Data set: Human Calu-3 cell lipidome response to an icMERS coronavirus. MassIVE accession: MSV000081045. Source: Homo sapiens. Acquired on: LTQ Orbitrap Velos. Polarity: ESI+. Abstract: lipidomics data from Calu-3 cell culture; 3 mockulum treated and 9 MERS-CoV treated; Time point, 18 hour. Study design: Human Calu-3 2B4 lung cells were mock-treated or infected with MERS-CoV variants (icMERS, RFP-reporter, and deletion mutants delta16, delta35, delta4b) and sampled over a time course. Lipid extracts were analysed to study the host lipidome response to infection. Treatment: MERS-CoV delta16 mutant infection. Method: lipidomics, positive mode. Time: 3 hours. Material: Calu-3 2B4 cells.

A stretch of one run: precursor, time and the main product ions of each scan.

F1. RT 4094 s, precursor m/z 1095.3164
(329.063,10)
(388.044,12)
(389.072,9)
(448.167,9)
(490.351,26)
(491.512,10)
(552.720,10)
(647.835,11)
(648.725,8)
(731.660,11)
(772.682,11)
(1007.222,21)
(1007.966,14)
(1009.024,12)
(1020.529,9)
(1033.073,9)
(1034.109,20)
(1035.100,18)
(1036.008,20)
(1036.987,19)
(1037.743,15)
(1049.097,9)
(1050.404,10)
(1059.322,11)
(1060.082,11)
(1077.087,100)
(1078.056,91)
(1078.968,13)

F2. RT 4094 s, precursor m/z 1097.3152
(238.117,9)
(390.088,26)
(464.454,33)
(490.360,10)
(506.558,9)
(520.457,14)
(619.847,9)
(633.667,36)
(647.774,8)
(660.738,25)
(786.750,10)
(813.845,8)
(878.978,8)
(910.014,12)
(922.896,16)
(983.995,13)
(994.131,9)
(1008.961,12)
(1025.542,8)
(1035.023,18)
(1037.085,15)
(1037.797,30)
(1038.858,25)
(1053.292,8)
(1062.094,10)
(1079.138,100)
(1080.130,56)
(1095.726,10)

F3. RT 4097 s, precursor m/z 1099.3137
(265.176,29)
(426.212,41)
(453.198,100)
(465.293,61)
(548.686,21)
(609.791,30)
(626.741,28)
(627.692,35)
(649.886,36)
(684.776,27)
(687.012,33)
(712.675,40)
(774.000,27)
(788.561,22)
(802.871,67)
(854.834,31)
(898.993,34)
(912.092,22)
(917.657,67)
(951.483,23)
(964.329,28)
(1011.972,24)
(1023.800,29)
(1039.115,42)
(1053.775,67)
(1065.343,21)
(1080.903,43)
(1081.859,27)

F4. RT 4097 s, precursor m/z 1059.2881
(147.065,45)
(149.044,76)
(207.032,28)
(221.084,100)
(222.084,47)
(223.080,47)
(225.042,38)
(227.039,22)
(239.094,20)
(266.999,23)
(281.050,82)
(282.051,51)
(283.047,63)
(284.048,22)
(285.009,20)
(299.061,36)
(300.061,23)
(301.058,29)
(341.017,37)
(342.017,39)
(343.015,56)
(344.015,28)
(355.069,57)
(356.070,59)
(357.067,79)
(358.067,42)
(361.026,21)
(417.034,26)

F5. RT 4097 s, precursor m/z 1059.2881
(266.934,13)
(267.940,7)
(268.917,10)
(281.006,29)
(282.006,25)
(283.007,31)
(284.009,14)
(341.022,8)
(342.003,10)
(343.041,16)
(344.022,8)
(355.071,50)
(356.059,52)
(357.071,83)
(358.047,42)
(359.049,21)
(429.112,19)
(430.101,22)
(431.124,37)
(432.108,28)
(433.099,15)
(503.156,8)
(504.161,13)
(505.124,29)
(506.143,28)
(507.129,14)
(1042.385,12)
(1059.277,100)

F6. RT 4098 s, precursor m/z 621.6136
(113.000,11)
(127.020,18)
(141.062,35)
(155.033,36)
(169.129,37)
(183.118,29)
(197.129,34)
(211.200,35)
(221.190,9)
(225.181,41)
(239.165,58)
(253.315,21)
(257.288,10)
(263.319,8)
(267.258,10)
(281.297,19)
(297.247,62)
(309.251,65)
(347.377,89)
(365.333,100)
(407.488,9)
(509.248,11)
(561.644,9)
(565.260,27)
(592.780,8)
(602.570,21)
(603.697,49)
(604.660,12)

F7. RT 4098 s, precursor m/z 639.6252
(145.079,4)
(155.131,4)
(173.065,14)
(201.113,57)
(219.161,6)
(243.220,7)
(283.292,13)
(284.243,4)
(312.364,4)
(313.287,15)
(383.397,4)
(387.226,5)
(433.277,18)
(434.305,7)
(551.315,6)
(555.715,4)
(577.256,4)
(578.726,5)
(579.444,10)
(580.519,9)
(581.626,11)
(583.519,19)
(595.687,4)
(597.521,4)
(603.692,6)
(604.699,9)
(621.620,100)
(622.542,27)

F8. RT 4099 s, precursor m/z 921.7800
(370.391,4)
(437.446,3)
(438.439,6)
(465.446,7)
(466.471,7)
(493.595,8)
(494.513,8)
(521.488,9)
(522.412,9)
(535.667,5)
(551.665,9)
(552.634,100)
(617.604,4)
(637.508,4)
(639.233,12)
(641.285,4)
(647.611,29)
(648.557,34)
(693.581,3)
(737.722,6)
(738.767,15)
(839.842,5)
(861.671,48)
(862.673,78)
(863.805,6)
(903.110,6)
(903.860,19)
(904.742,7)

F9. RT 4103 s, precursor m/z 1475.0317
(575.604,14)
(576.667,18)
(599.601,8)
(600.510,11)
(601.716,14)
(602.599,12)
(603.608,18)
(604.580,11)
(850.472,11)
(853.459,33)
(854.552,44)
(855.510,15)
(871.593,92)
(872.497,94)
(873.690,41)
(874.730,44)
(875.682,28)
(876.494,22)
(878.971,8)
(879.677,11)
(880.522,23)
(881.632,67)
(882.558,53)
(897.529,21)
(898.540,26)
(899.630,88)
(900.573,100)
(1192.862,13)

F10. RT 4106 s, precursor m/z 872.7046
(183.963,100)
(351.260,5)
(543.492,16)
(544.560,8)
(573.477,2)
(577.637,2)
(589.445,3)
(590.473,3)
(599.564,3)
(608.504,3)
(615.590,3)
(617.583,9)
(618.600,5)
(643.507,9)
(644.629,6)
(671.568,4)
(672.615,4)
(687.630,10)
(731.824,5)
(812.810,3)
(813.637,6)
(814.898,2)
(853.897,5)
(854.871,11)
(855.640,4)

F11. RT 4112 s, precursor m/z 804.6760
(184.036,100)
(185.034,3)
(495.541,9)
(505.527,5)
(507.658,6)
(519.625,6)
(520.679,7)
(521.636,17)
(522.613,48)
(531.658,3)
(533.540,25)
(535.537,4)
(540.636,12)
(545.590,3)
(547.587,19)
(549.569,13)
(559.679,7)
(561.646,8)
(566.603,3)
(587.696,3)
(605.651,41)
(619.717,3)
(663.699,6)
(745.006,3)
(745.681,7)
(746.756,3)
(786.834,47)
(787.808,13)

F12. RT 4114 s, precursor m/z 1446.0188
(601.569,14)
(827.578,31)
(845.455,23)
(846.764,22)
(847.577,29)
(848.497,13)
(849.675,26)
(853.608,46)
(854.467,64)
(855.542,34)
(871.557,84)
(872.559,100)
(873.573,64)
(874.489,13)
(875.661,28)
(880.447,13)
(881.241,16)
(897.778,22)
(898.615,15)
(899.560,30)
(1253.447,14)
(1358.976,15)
(1385.687,14)
(1398.199,12)
(1402.546,14)
(1428.292,26)
(1429.198,36)
(1430.417,24)

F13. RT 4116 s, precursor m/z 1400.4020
(149.045,2)
(163.060,5)
(207.068,10)
(221.084,3)
(223.063,10)
(224.060,2)
(225.042,3)
(237.079,100)
(238.079,31)
(239.075,20)
(240.076,3)
(281.052,3)
(311.096,5)
(313.097,2)

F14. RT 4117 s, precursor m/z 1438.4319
(497.261,11)
(563.381,13)
(589.633,20)
(601.576,8)
(603.529,10)
(811.679,9)
(812.598,12)
(828.960,12)
(837.683,39)
(838.836,25)
(840.767,9)
(849.579,100)
(850.575,78)
(851.585,25)
(863.625,37)
(865.507,8)
(877.318,77)
(878.644,15)
(997.937,8)
(1092.972,9)
(1120.780,24)
(1205.867,8)
(1265.364,10)
(1298.267,10)
(1350.561,16)
(1372.170,12)
(1399.201,9)
(1421.817,30)

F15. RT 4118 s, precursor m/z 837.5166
(340.004,14)
(445.481,57)
(463.446,100)
(778.706,9)
(819.908,4)
(820.547,8)

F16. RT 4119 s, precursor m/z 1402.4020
(128.050,4)
(152.939,4)
(163.059,7)
(186.017,4)
(207.068,8)
(208.067,6)
(221.083,7)
(223.064,6)
(225.062,4)
(237.079,100)
(238.079,40)
(239.075,42)
(240.074,7)
(269.930,4)
(335.924,4)
(386.023,4)
(418.692,4)
(444.064,5)
(448.144,3)
(575.385,4)
(626.732,4)
(647.341,4)
(652.607,4)
(674.149,5)
(675.285,4)
(928.307,4)
(1088.992,4)
(1104.207,5)

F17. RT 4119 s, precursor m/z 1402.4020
(1129.432,3)
(1130.500,3)
(1131.385,5)
(1351.468,3)
(1352.576,27)
(1353.434,100)

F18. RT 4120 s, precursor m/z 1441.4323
(563.815,15)
(576.852,17)
(577.621,22)
(589.601,18)
(591.774,20)
(603.651,16)
(604.589,25)
(786.614,16)
(811.698,13)
(812.630,19)
(814.644,17)
(837.543,33)
(838.694,18)
(849.522,36)
(850.584,32)
(851.664,100)
(852.578,15)
(863.540,34)
(865.059,44)
(865.705,81)
(866.671,35)
(877.706,65)
(878.610,46)
(879.646,14)
(1352.989,13)
(1354.032,43)
(1423.197,43)
(1424.317,18)

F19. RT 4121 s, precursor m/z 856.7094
(183.971,100)
(592.542,2)
(771.748,6)
(796.728,2)
(797.676,2)
(838.886,3)
(839.764,2)

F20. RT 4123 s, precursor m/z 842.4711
(184.043,5)
(269.224,3)
(285.219,3)
(287.235,7)
(295.308,4)
(313.250,11)
(369.325,3)
(392.339,11)
(420.356,4)
(423.462,2)
(451.476,6)
(476.467,4)
(495.513,49)
(521.528,65)
(522.153,2)
(523.563,3)
(543.551,6)
(569.532,22)
(571.556,7)
(575.597,3)
(597.607,38)
(625.629,29)
(782.757,3)
(783.701,2)
(807.786,5)
(823.929,2)
(825.016,11)
(825.802,100)

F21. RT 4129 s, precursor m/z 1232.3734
(281.109,35)
(311.086,100)
(312.074,42)
(355.039,95)
(356.162,32)
(371.015,75)
(385.181,29)
(429.210,26)
(430.124,30)
(445.061,54)
(459.184,46)
(503.248,40)
(533.201,46)
(607.241,67)
(608.201,26)
(681.114,34)
(682.232,39)
(756.346,45)
(830.457,30)
(903.241,36)
(904.305,54)
(978.309,59)
(1052.438,86)
(1126.378,48)
(1200.727,37)
(1201.479,37)
(1215.181,87)
(1216.144,36)

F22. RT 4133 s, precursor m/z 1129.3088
(147.065,34)
(149.044,57)
(207.032,30)
(221.084,100)
(222.085,18)
(223.080,12)
(225.042,43)
(239.095,20)
(266.998,22)
(281.050,81)
(282.051,23)
(283.048,18)
(285.009,27)
(299.061,38)
(300.061,10)
(326.963,10)
(341.017,66)
(342.017,28)
(343.015,23)
(355.069,75)
(356.069,33)
(357.066,27)
(359.028,34)
(360.028,13)
(361.025,11)
(400.983,15)
(415.036,20)
(429.088,13)

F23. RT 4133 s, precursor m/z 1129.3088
(147.065,32)
(149.044,57)
(207.032,30)
(221.084,100)
(222.084,22)
(225.042,46)
(226.043,9)
(239.094,22)
(266.998,32)
(281.050,90)
(282.051,27)
(285.009,28)
(299.061,38)
(300.061,13)
(326.965,13)
(341.017,88)
(342.017,34)
(344.975,10)
(355.069,90)
(356.070,39)
(359.028,41)
(360.028,16)
(400.983,20)
(401.984,11)
(415.036,22)
(416.036,13)
(429.087,16)
(430.089,10)

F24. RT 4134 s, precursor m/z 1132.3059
(147.065,57)
(149.045,96)
(207.032,44)
(221.084,100)
(222.084,32)
(223.080,33)
(225.042,62)
(227.039,20)
(239.095,23)
(266.999,41)
(268.995,21)
(281.050,93)
(282.051,46)
(283.048,48)
(285.009,44)
(287.006,22)
(299.061,43)
(300.062,19)
(301.059,20)
(341.017,58)
(342.017,38)
(343.015,48)
(355.069,28)
(356.070,20)
(357.066,24)
(359.028,28)
(361.025,22)
(402.982,20)

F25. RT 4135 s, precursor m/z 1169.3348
(532.474,34)
(546.602,14)
(560.499,15)
(561.487,27)
(603.530,12)
(637.307,12)
(721.948,15)
(772.808,13)
(783.783,14)
(951.766,17)
(981.843,42)
(1038.089,26)
(1049.935,13)
(1082.167,28)
(1084.123,17)
(1092.802,27)
(1096.033,15)
(1106.161,19)
(1109.303,15)
(1110.315,91)
(1112.533,42)
(1124.856,16)
(1134.026,21)
(1134.970,20)
(1140.740,22)
(1152.148,100)
(1153.097,71)
(1153.957,20)

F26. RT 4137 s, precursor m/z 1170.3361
(532.545,92)
(546.700,45)
(585.619,18)
(621.063,17)
(772.550,11)
(828.183,16)
(852.905,16)
(894.950,46)
(916.057,18)
(919.518,11)
(920.606,53)
(968.057,35)
(985.095,8)
(1049.971,11)
(1084.088,39)
(1123.237,25)
(1126.560,10)
(1127.218,12)
(1134.792,11)
(1136.396,17)
(1144.591,28)
(1154.111,100)
(1155.177,31)
(1156.313,30)

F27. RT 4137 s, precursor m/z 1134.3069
(147.065,45)
(149.045,76)
(207.032,32)
(221.084,100)
(222.085,39)
(223.081,62)
(225.043,45)
(227.039,27)
(239.094,22)
(266.999,22)
(281.050,63)
(282.051,44)
(283.048,61)
(284.048,26)
(299.061,28)
(301.058,29)
(341.017,49)
(342.018,47)
(343.015,71)
(344.015,34)
(355.069,47)
(356.070,48)
(357.067,72)
(358.067,42)
(359.037,23)
(359.060,25)
(361.026,33)
(417.034,24)

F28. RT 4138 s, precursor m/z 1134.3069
(266.980,4)
(268.958,4)
(281.011,8)
(282.032,6)
(283.020,9)
(284.020,4)
(285.050,4)
(341.116,7)
(342.023,7)
(343.001,11)
(344.018,6)
(345.036,4)
(355.084,18)
(356.080,16)
(357.074,28)
(358.067,15)
(359.074,11)
(429.114,12)
(430.145,17)
(431.133,32)
(432.120,22)
(433.109,19)
(434.112,6)
(505.141,6)
(506.161,7)
(507.144,6)
(1117.271,5)
(1134.315,100)

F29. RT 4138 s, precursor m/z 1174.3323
(531.447,12)
(532.336,20)
(533.347,12)
(552.648,18)
(566.721,33)
(616.663,19)
(622.972,20)
(640.433,15)
(817.668,23)
(853.520,13)
(977.914,12)
(981.434,22)
(1004.833,13)
(1012.110,20)
(1014.720,18)
(1058.114,12)
(1071.855,12)
(1089.782,14)
(1114.019,26)
(1114.989,28)
(1115.824,15)
(1116.478,16)
(1125.474,26)
(1130.714,28)
(1138.795,12)
(1147.446,14)
(1156.085,100)
(1156.983,36)

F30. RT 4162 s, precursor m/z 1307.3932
(92.013,5)
(104.924,5)
(108.973,4)
(139.816,4)
(177.101,4)
(179.084,5)
(215.148,4)
(219.903,5)
(221.083,8)
(223.064,8)
(237.079,100)
(238.079,22)
(239.076,7)
(305.893,6)
(325.999,4)
(349.939,5)
(373.719,4)
(846.513,5)
(863.846,5)
(991.133,6)
(1080.639,5)
